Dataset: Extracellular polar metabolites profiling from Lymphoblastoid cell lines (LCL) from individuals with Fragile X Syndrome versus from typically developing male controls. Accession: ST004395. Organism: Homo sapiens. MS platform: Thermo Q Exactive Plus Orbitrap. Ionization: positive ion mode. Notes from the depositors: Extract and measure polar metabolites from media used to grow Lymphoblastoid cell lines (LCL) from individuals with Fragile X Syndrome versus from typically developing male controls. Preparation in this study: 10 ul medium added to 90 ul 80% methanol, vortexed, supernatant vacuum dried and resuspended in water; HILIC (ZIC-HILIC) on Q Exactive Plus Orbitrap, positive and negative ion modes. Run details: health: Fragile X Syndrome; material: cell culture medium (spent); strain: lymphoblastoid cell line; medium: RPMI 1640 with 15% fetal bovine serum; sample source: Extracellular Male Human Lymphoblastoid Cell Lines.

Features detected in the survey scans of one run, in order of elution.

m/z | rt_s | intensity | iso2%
235.056 | 793 | 8.5e4 | -
175.147 | 793 | 6.5e4 | -
231.038 | 793 | 5.6e4 | -
408.187 | 793 | 3.9e4 | -
102.055 | 793 | 2.5e4 | -
213.074 | 795 | 1.3e5 | -
175.080 | 795 | 5.2e4 | -
259.075 | 795 | 5.2e4 | -
138.066 | 796 | 4.6e4 | -
317.046 | 796 | 3.8e4 | -
295.077 | 797 | 5.4e4 | -
167.154 | 797 | 5.4e4 | -
188.129 | 797 | 4.7e4 | -
325.046 | 797 | 4.2e4 | -
137.071 | 797 | 3.7e4 | -
188.110 | 797 | 3.5e4 | -
658.236 | 797 | 3.4e4 | -
174.131 | 797 | 3.4e4 | -
142.097 | 797 | 2.7e4 | -
177.126 | 799 | 6.8e4 | -
131.129 | 800 | 2.7e5 | -
212.212 | 800 | 3.3e4 | -
241.064 | 802 | 8.3e4 | -
129.113 | 802 | 6.5e4 | -
159.100 | 802 | 4.0e4 | -
156.149 | 802 | 3.6e4 | -
531.350 | 803 | 4.7e4 | -
286.237 | 803 | 3.4e4 | -
293.012 | 803 | 3.3e4 | -
145.108 | 805 | 1.8e5 | -
253.020 | 805 | 6.8e4 | -
339.041 | 805 | 4.9e4 | -
143.093 | 805 | 3.0e4 | -
89.073 | 806 | 3.6e4 | -
122.060 | 806 | 3.2e4 | -
117.066 | 806 | 3.0e4 | -
686.199 | 806 | 2.6e4 | -
79.022 | 808 | 3.6e4 | -
151.035 | 808 | 2.8e4 | -
148.116 | 809 | 2.9e4 | -
842.642 | 811 | 7.1e4 | -
75.103 | 811 | 2.9e4 | -
147.065 | 811 | 2.5e4 | -
194.905 | 811 | 2.0e4 | -
128.101 | 812 | 4.4e4 | -
842.240 | 812 | 4.2e4 | -
86.084 | 812 | 2.7e4 | -
182.081 | 812 | 2.4e4 | -
158.081 | 814 | 2.9e4 | -
172.112 | 814 | 2.5e4 | -
138.102 | 814 | 2.4e4 | -
144.113 | 815 | 5.0e4 | -
188.129 | 815 | 3.7e4 | -
122.097 | 815 | 3.2e4 | -
114.105 | 815 | 2.9e4 | -
236.957 | 816 | 5.2e4 | -
842.440 | 816 | 3.6e4 | -
96.056 | 816 | 2.6e4 | -
126.103 | 816 | 2.5e4 | -
124.059 | 816 | 2.5e4 | -
208.133 | 816 | 2.5e4 | -
137.082 | 816 | 2.3e4 | -
113.103 | 816 | 2.2e4 | -
236.998 | 818 | 2.8e4 | -
190.131 | 818 | 2.7e4 | -
202.107 | 818 | 2.7e4 | -
165.102 | 818 | 2.4e4 | -
211.116 | 819 | 4.2e4 | -
236.164 | 819 | 2.3e4 | -
150.112 | 821 | 3.2e4 | -
200.164 | 821 | 2.4e4 | -
280.162 | 822 | 2.7e4 | -
133.061 | 822 | 2.3e4 | -
192.175 | 822 | 2.2e4 | -
108.056 | 824 | 3.4e4 | -
133.101 | 824 | 2.8e4 | -
188.107 | 824 | 2.5e4 | -
150.102 | 824 | 2.4e4 | -
74.091 | 825 | 3.1e4 | -
236.149 | 825 | 3.0e4 | -
75.103 | 825 | 3.0e4 | -
123.092 | 827 | 3.2e4 | -
206.190 | 827 | 2.8e4 | -
151.035 | 827 | 2.6e4 | -
175.112 | 828 | 4.1e4 | -
120.102 | 828 | 2.8e4 | -
183.974 | 828 | 2.6e4 | -
211.096 | 828 | 2.4e4 | -
124.041 | 830 | 1.3e5 | -
179.126 | 830 | 2.5e4 | -
165.102 | 831 | 2.8e4 | -
268.176 | 831 | 2.7e4 | -
220.206 | 831 | 2.5e4 | -
197.153 | 831 | 2.3e4 | -
136.062 | 832 | 3.4e4 | -
84.056 | 832 | 3.3e4 | -
178.107 | 832 | 2.9e4 | -
149.096 | 832 | 2.6e4 | -
237.954 | 834 | 4.3e4 | -
196.091 | 834 | 3.5e4 | -
